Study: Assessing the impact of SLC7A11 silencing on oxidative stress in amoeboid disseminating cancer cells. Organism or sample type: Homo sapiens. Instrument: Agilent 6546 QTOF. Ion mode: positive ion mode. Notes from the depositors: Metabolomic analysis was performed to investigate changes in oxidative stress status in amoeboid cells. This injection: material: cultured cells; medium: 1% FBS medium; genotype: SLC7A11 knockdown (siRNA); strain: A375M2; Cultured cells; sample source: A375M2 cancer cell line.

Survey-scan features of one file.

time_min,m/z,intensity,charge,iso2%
0.15,532.436,1.3e5,1,10
0.15,515.410,5.7e4,1,-
0.15,576.462,3.9e4,-,-
0.19,553.366,2.8e5,-,-
0.20,198.939,7.9e4,1,16
0.20,140.916,4.7e4,-,-
0.20,339.371,3.5e4,1,-
0.20,344.874,3.4e4,-,-
0.22,143.996,3.6e4,-,-
0.22,110.008,3.3e4,1,14
0.24,136.930,2.4e4,-,-
0.29,298.869,4.1e4,-,-
0.30,126.127,3.0e4,1,-
0.34,117.930,2.9e4,-,-
0.35,102.925,4.9e4,-,-
0.35,126.936,2.7e4,-,-
0.37,236.899,3.7e4,-,-
0.42,214.917,2.3e5,1,-
0.44,196.907,1.6e5,-,-
0.44,428.827,4.0e4,-,-
0.44,124.086,3.3e4,1,-
0.57,126.054,2.4e4,-,-
0.59,531.405,2.8e4,1,-
0.65,176.970,3.7e5,-,-
0.65,552.854,4.7e4,-,-
0.65,742.806,3.0e4,1,-
0.69,566.843,1.1e5,1,-
0.69,158.968,2.8e4,-,-
0.70,176.979,2.9e4,-,-
0.72,352.933,5.8e4,1,-
0.72,376.892,5.4e4,-,-
0.77,158.960,3.4e5,-,-
0.79,140.949,5.2e4,-,-
0.79,550.872,3.4e4,-,-
0.87,372.869,2.7e4,-,-
0.94,198.952,1.3e5,-,-
0.97,374.914,4.2e4,-,-
0.99,390.880,1.7e5,-,-
1.00,374.905,5.5e4,-,-
1.04,922.004,3.1e4,-,-
1.20,121.050,3.9e4,-,-
1.25,588.823,2.8e4,-,-
1.45,220.934,3.3e4,-,-
1.49,412.860,4.3e4,-,-
2.12,116.941,3.8e4,-,-
2.14,118.920,1.0e5,-,-
2.45,236.899,4.6e4,-,-
2.54,428.827,4.1e4,-,-
2.75,146.164,9.7e4,1,-
2.75,396.872,2.7e4,1,-
2.79,239.966,6.9e4,1,14
2.80,198.940,1.5e5,1,16
2.84,180.929,1.0e5,-,-
2.84,102.942,4.2e4,-,-
2.85,110.008,8.1e4,1,22
2.85,266.914,7.2e4,1,38
2.85,110.958,5.6e4,-,-
2.85,100.963,2.7e4,1,-
2.87,182.962,8.5e4,-,-
2.87,183.962,2.8e4,-,-
2.87,108.961,2.7e4,-,-
2.87,184.959,2.4e4,-,-
2.92,129.138,7.4e5,1,-
2.92,112.111,5.7e5,1,-
2.92,406.946,2.8e4,-,-
2.94,203.222,2.3e5,1,-
2.97,226.950,1.4e5,1,-
2.97,430.911,4.2e4,1,-
2.97,286.879,3.4e4,-,-
2.97,354.867,3.0e4,-,-
2.97,770.847,3.0e4,-,-
2.97,242.924,3.0e4,-,-
2.97,702.859,2.8e4,-,-
2.97,158.963,2.8e4,-,-
2.97,838.833,2.8e4,1,-
2.97,362.924,2.8e4,-,-
2.97,634.873,2.7e4,-,-
2.97,566.886,2.7e4,-,-
2.97,264.897,2.5e4,-,-
2.97,498.898,2.5e4,-,-
2.97,490.841,2.4e4,-,-
3.01,186.911,7.6e4,-,-
3.01,254.898,3.4e4,-,-
3.02,164.929,7.3e4,-,-
3.19,191.039,2.6e4,1,-
3.21,280.091,1.7e5,1,2
3.21,221.017,8.1e4,1,2
3.21,537.192,5.7e4,1,-
3.21,164.929,4.1e4,-,-
3.21,296.064,2.5e4,1,10
3.22,258.109,7.0e5,1,2
3.22,124.999,1.0e5,1,2
3.24,104.106,5.2e5,1,-
3.24,184.072,1.5e5,1,-
3.24,166.062,3.9e4,1,-
3.27,214.005,8.1e4,1,3
3.27,192.023,3.9e4,1,-
3.31,118.086,7.8e4,1,-
3.32,652.049,2.7e4,1,-
3.36,137.070,6.8e5,1,1
3.37,162.112,7.8e5,1,1
3.37,103.038,1.3e5,1,2
3.37,102.091,1.0e5,1,-
3.39,354.075,4.0e4,1,-
3.41,122.071,2.4e5,1,-
3.41,144.047,9.8e4,1,5
3.41,332.094,5.9e4,1,-
3.42,508.000,1.3e5,1,4
3.44,529.982,1.5e5,1,4
3.44,551.964,1.1e5,1,4
3.46,573.946,6.7e4,1,4
3.46,595.928,2.8e4,1,-
3.47,132.076,9.6e5,1,1
3.47,114.065,4.4e4,1,-
3.49,154.058,5.5e4,-,-
3.49,136.047,4.0e4,-,-
3.49,116.070,3.1e4,1,-
3.52,271.212,3.8e5,1,2
3.52,254.185,1.4e5,1,2
3.52,197.127,8.4e4,1,-
3.52,146.117,7.5e4,1,-
3.52,112.111,4.2e4,1,-
3.52,335.093,2.9e4,1,-
3.52,183.112,2.8e4,1,-
3.54,428.035,5.5e4,1,-
3.54,450.016,5.4e4,1,-
3.54,112.050,4.4e4,-,-
3.54,484.274,4.3e4,1,-
3.54,129.138,3.9e4,1,-
3.54,369.248,3.4e4,1,-
3.54,471.998,3.2e4,1,-
3.54,346.039,3.2e4,1,-
3.54,200.139,2.6e4,1,-
3.56,664.113,2.4e5,1,6
3.56,396.259,1.6e5,1,3
3.56,328.269,1.2e5,1,3
3.56,686.095,1.1e5,1,7
3.56,136.061,8.2e4,-,-
3.56,564.048,6.5e4,1,4
3.56,123.055,5.7e4,-,-
3.56,586.029,5.4e4,1,5
3.56,619.164,4.6e4,1,11
3.56,160.132,4.5e4,-,-
3.56,348.069,3.5e4,1,-
3.56,641.145,3.3e4,1,15
3.56,708.076,3.1e4,1,-
3.56,542.066,2.9e4,-,-
3.57,204.122,5.3e5,1,2
3.57,144.101,9.9e4,1,-
3.57,145.049,7.2e4,1,-
3.57,453.316,4.6e4,1,5
3.57,340.269,2.9e4,1,-
3.57,567.959,2.6e4,1,-
3.59,283.211,5.1e4,1,-
3.61,202.179,2.4e4,1,-
3.64,164.929,3.0e4,-,-
3.66,152.070,2.9e5,1,-
3.66,134.059,1.8e5,1,-
3.66,124.075,7.9e4,1,-
3.66,241.153,4.9e4,1,-
3.66,170.080,3.8e4,1,-
3.72,300.165,1.4e5,1,2
3.79,242.916,3.5e4,-,-
3.82,220.934,4.4e4,-,-
3.82,184.072,3.5e4,1,-
3.87,258.109,8.4e4,-,-
4.02,118.920,4.8e4,-,-
4.04,236.899,3.3e4,-,-
4.16,110.975,5.9e4,-,-
4.16,330.928,4.6e4,1,-
4.17,152.070,2.5e5,1,-
4.17,154.964,9.1e4,1,-
4.17,198.036,7.3e4,1,-
4.17,270.975,5.8e4,1,-
4.17,124.075,5.7e4,-,-
4.17,123.055,5.0e4,-,-
4.17,170.080,4.2e4,1,-
4.17,346.990,3.9e4,-,-
4.19,134.059,1.4e5,1,-
4.19,133.031,1.2e5,1,5
4.19,150.057,1.0e5,1,7
4.19,104.052,8.7e4,1,-
4.19,215.015,8.4e4,1,15
4.19,198.952,7.4e4,-,-
4.19,204.122,6.5e4,1,-
4.19,102.054,4.9e4,-,-
4.19,406.943,3.8e4,1,-
4.19,169.096,3.2e4,1,-
4.19,236.997,2.8e4,-,-
4.19,186.021,2.3e4,-,-
4.21,195.112,5.0e4,1,-
4.21,241.153,4.2e4,1,-
4.21,284.006,3.3e4,-,-
4.22,300.165,4.0e5,1,2
4.22,273.050,1.7e5,1,7
4.22,251.068,1.4e5,1,6
4.22,295.032,1.2e5,1,7
4.22,130.049,8.9e4,1,-
4.22,464.978,4.5e4,1,8
4.22,152.037,4.4e4,1,9
